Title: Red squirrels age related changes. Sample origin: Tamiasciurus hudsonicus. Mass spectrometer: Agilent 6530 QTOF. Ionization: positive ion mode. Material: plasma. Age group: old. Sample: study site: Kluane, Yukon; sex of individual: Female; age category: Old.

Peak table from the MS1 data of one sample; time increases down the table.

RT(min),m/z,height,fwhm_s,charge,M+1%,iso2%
13.42,253.113,1.1e4,4,-,-,-
13.44,235.133,4.5e3,7,-,-,-
13.47,190.127,1.6e4,5,-,-,-
13.47,195.100,7.0e3,6,-,-,-
13.49,233.116,4.1e3,6,-,-,-
13.50,195.134,4.0e3,4,-,-,-
13.52,315.164,4.3e3,5,-,-,-
13.59,253.142,1.2e4,6,1,18,-
13.59,97.970,5.2e3,256,-,-,-
13.60,361.202,8.5e3,5,1,24,-
13.64,308.222,6.5e3,7,-,-,-
13.67,113.096,8.3e3,6,1,12,-
13.67,173.118,6.4e3,5,1,16,-
13.67,95.086,3.9e3,7,-,-,-
13.68,299.185,1.4e4,16,-,-,-
13.69,267.158,1.8e4,14,-,-,-
13.69,214.090,8.3e3,5,-,-,-
13.69,223.132,5.7e3,7,-,-,-
13.70,236.073,9.7e3,4,-,-,-
13.72,253.068,4.4e3,6,-,-,-
13.72,263.127,4.1e3,4,-,-,-
13.73,246.022,1.7e4,6,1,17,-
13.73,230.051,1.6e4,5,1,13,-
13.73,151.077,1.2e4,6,1,12,-
13.73,277.041,1.1e4,6,1,20,-
13.73,339.092,9.5e3,4,-,-,-
13.73,380.119,8.2e3,4,-,-,-
13.73,97.989,7.8e3,7,-,-,-
13.73,235.029,7.0e3,6,-,-,-
13.73,287.050,6.2e3,6,1,23,61
13.73,276.055,5.3e3,6,-,-,-
13.73,357.133,5.0e3,5,1,21,-
13.73,189.024,4.9e3,6,-,-,-
13.73,139.020,4.7e3,5,-,-,-
13.74,133.066,1.9e4,6,-,-,-
13.74,190.563,6.2e3,4,2,22,-
13.74,136.043,6.0e3,7,-,-,-
13.74,396.091,3.8e3,5,-,-,-
13.75,209.117,1.8e4,9,1,13,-
13.75,281.139,7.9e3,6,-,-,-
13.75,265.144,4.9e3,18,-,-,-
13.77,187.133,7.9e3,5,1,12,-
13.77,171.138,4.1e3,28,-,-,-
13.77,227.127,4.0e3,5,-,-,-
13.77,180.102,4.3e3,5,-,-,-
13.78,169.122,1.0e4,21,-,-,-
13.80,411.201,4.5e3,15,1,28,30
13.87,315.165,5.0e3,3,-,-,-
13.88,209.147,6.2e3,4,-,-,-
13.90,143.960,5.0e3,186,-,-,-
13.92,226.114,5.8e3,5,-,-,-
13.92,185.121,2.1e4,4,1,10,7
13.92,203.128,8.8e3,5,1,14,9
13.92,409.186,4.7e3,6,-,-,-
13.96,313.173,3.8e3,11,-,-,-
14.00,195.139,4.0e3,23,-,-,-
14.03,179.106,4.2e3,23,-,-,-
14.05,299.184,1.4e4,14,-,-,-
14.05,297.168,7.3e3,54,-,-,-
14.07,153.127,4.8e3,21,-,-,-
14.08,241.077,4.4e3,19,1,17,-
14.09,185.153,9.9e3,15,-,-,-
14.10,139.112,2.4e4,17,1,11,-
14.14,265.145,5.4e3,15,-,-,-
14.15,564.309,5.5e3,6,1,37,17
14.16,143.962,5.2e3,13,-,-,-
14.17,263.128,4.4e3,7,-,-,-
14.17,233.116,6.2e3,6,-,-,-
14.20,221.117,7.4e3,6,1,22,-
14.20,181.123,4.4e3,18,-,-,-
14.22,194.082,6.7e3,6,-,-,-
14.22,194.118,3.8e3,10,-,-,-
14.22,343.208,4.1e3,4,1,32,-
14.24,295.154,7.4e3,25,1,22,-
14.25,253.144,4.8e3,15,-,-,-
14.28,327.179,1.7e4,25,1,19,-
14.29,143.960,5.4e3,28,-,-,-
14.30,121.098,3.8e3,41,-,-,-
14.31,383.172,8.9e3,5,-,-,-
14.32,209.117,1.2e4,15,1,12,-
14.32,187.134,6.6e3,7,1,15,-
14.34,193.123,8.8e3,19,-,-,-
14.34,155.108,6.7e3,8,1,13,-
14.34,223.132,6.7e3,12,-,-,-
14.34,197.118,4.5e3,6,1,17,-
14.35,237.112,1.2e4,4,-,-,-
14.35,230.176,9.1e3,5,-,-,-
14.35,291.161,6.6e3,6,1,19,28
14.35,367.139,6.5e3,5,-,-,-
14.35,313.166,3.9e3,9,-,-,-
14.35,151.112,3.9e3,6,-,-,-
14.36,252.158,1.4e4,5,-,-,-
14.36,367.146,6.9e3,4,-,-,-
14.36,265.147,3.9e3,8,-,-,-
14.37,248.169,1.3e4,5,-,-,-
14.39,375.216,7.7e3,5,1,24,13
14.40,317.211,5.3e3,6,1,25,-
14.40,389.194,4.0e3,7,1,24,-
14.40,349.201,3.9e3,6,1,26,-
14.41,570.341,4.1e3,9,1,34,-
14.41,389.198,4.1e3,8,1,24,-
14.46,163.112,1.1e4,6,1,13,-
14.47,270.660,6.4e3,8,2,41,-
14.61,379.212,4.1e3,6,-,-,-
14.63,361.229,5.3e3,4,-,-,-
14.63,570.341,4.0e3,8,1,37,-
14.64,434.260,4.0e3,5,-,-,-
14.65,214.181,1.7e4,6,1,14,-
14.65,268.189,1.5e4,6,-,-,-
14.66,253.143,8.8e3,8,-,-,-
14.66,236.163,7.7e3,6,-,-,-
14.68,209.120,4.8e3,6,-,-,-
14.69,263.128,5.6e3,8,-,-,-
14.70,241.143,4.6e3,20,-,-,-
14.72,261.112,1.2e4,6,1,16,-
14.72,239.131,4.1e3,5,-,-,-
14.74,143.960,4.9e3,4,-,-,-
14.78,309.171,4.7e3,16,-,-,-
14.78,358.260,1.1e4,5,-,-,-
14.80,213.147,1.9e4,7,-,-,-
14.81,245.081,6.7e3,4,1,15,-
14.81,375.215,4.7e3,7,1,24,-
14.81,149.019,4.6e3,3,-,-,-
14.81,191.164,4.3e3,7,-,-,-
14.83,373.201,6.2e3,7,1,30,-
14.83,304.648,6.0e3,8,-,-,-
14.84,214.123,1.5e4,4,-,-,-
14.85,216.196,1.2e4,5,1,17,-
14.85,238.178,1.1e4,5,-,-,-
14.86,291.160,1.1e4,5,1,27,-
14.91,221.117,7.3e3,12,1,14,-
14.97,239.127,1.9e4,5,-,-,-
14.97,265.142,8.7e3,16,1,17,-
14.97,185.120,3.9e3,5,-,-,-
14.98,181.122,3.9e3,6,-,-,-
14.98,464.243,6.1e3,5,1,28,18
15.00,142.966,4.9e3,208,-,-,-
15.01,293.177,3.8e3,9,1,27,-
15.02,209.118,6.7e3,16,-,-,-
15.03,361.235,1.0e4,6,1,32,-
15.04,303.229,4.3e3,5,-,-,-
15.06,324.221,5.9e3,6,-,-,-
15.07,570.341,2.3e4,9,1,29,8
15.07,448.306,1.4e4,5,1,32,6
15.08,304.649,4.4e3,5,-,-,-
15.09,217.145,3.9e3,7,-,-,-
15.10,199.134,1.6e4,5,1,15,-
15.12,363.227,7.7e3,6,1,29,35
15.13,233.151,1.3e4,5,-,-,-
15.13,295.154,6.1e3,7,-,-,-
15.16,245.080,1.4e4,4,-,-,-
15.16,177.055,5.7e3,5,1,13,-
15.17,299.199,4.8e3,4,1,27,-
15.18,922.010,1.7e4,10,1,21,4
15.18,375.215,1.3e4,5,1,22,10
15.18,223.124,4.6e3,3,-,-,-
15.19,317.211,7.8e3,6,1,23,-
15.19,277.179,7.5e3,6,1,23,-
15.20,571.337,3.8e3,6,-,-,-
15.21,135.115,4.2e3,6,-,-,-
15.22,315.113,2.1e4,6,-,-,-
15.22,499.259,9.2e3,4,1,26,-
15.22,347.188,6.0e3,6,-,-,-
15.22,255.205,6.0e3,4,-,-,-
15.22,483.293,5.8e3,4,-,-,-
15.22,275.127,5.3e3,5,1,18,-
15.22,316.111,4.8e3,5,1,29,-
15.22,269.117,4.5e3,5,-,-,-
15.23,301.217,2.2e4,5,1,24,-
15.23,248.186,1.8e4,5,-,-,-
15.23,250.134,1.7e4,4,2,25,-
15.23,135.057,1.5e4,6,-,-,-
15.23,195.138,8.9e3,6,1,14,-
15.23,331.086,7.8e3,6,1,17,27
15.23,153.127,6.0e3,7,-,-,-
15.23,330.079,4.0e3,6,-,-,-
15.31,255.156,1.9e4,12,-,-,-
15.32,293.175,1.3e4,5,1,25,-
15.33,362.254,1.2e4,6,-,-,-
15.38,143.960,6.1e3,36,-,-,-
15.41,110.009,4.4e3,498,-,-,-
15.42,453.246,4.1e3,12,1,28,-
15.43,172.977,1.2e4,633,-,-,-
15.45,223.132,4.8e3,21,-,-,-
15.48,373.200,4.8e3,9,1,32,-
15.48,328.249,1.8e4,5,1,23,-
15.51,349.213,7.4e3,10,1,22,-
15.53,421.221,4.2e3,43,-,-,-
15.54,230.096,9.4e3,6,-,-,-
15.54,207.136,7.3e3,6,1,17,-
15.54,301.216,6.2e3,6,-,-,-
15.55,530.306,5.7e3,5,1,36,15
15.58,233.151,6.5e3,6,1,21,-
15.61,347.222,1.2e4,5,-,-,-
15.63,143.963,5.9e3,4,-,-,-
15.63,369.205,4.3e3,6,-,-,-
15.63,315.140,4.0e3,4,-,-,-
15.65,265.143,1.4e4,14,-,-,-
15.66,247.132,4.0e3,5,1,21,-
15.67,401.216,4.0e3,6,-,-,-
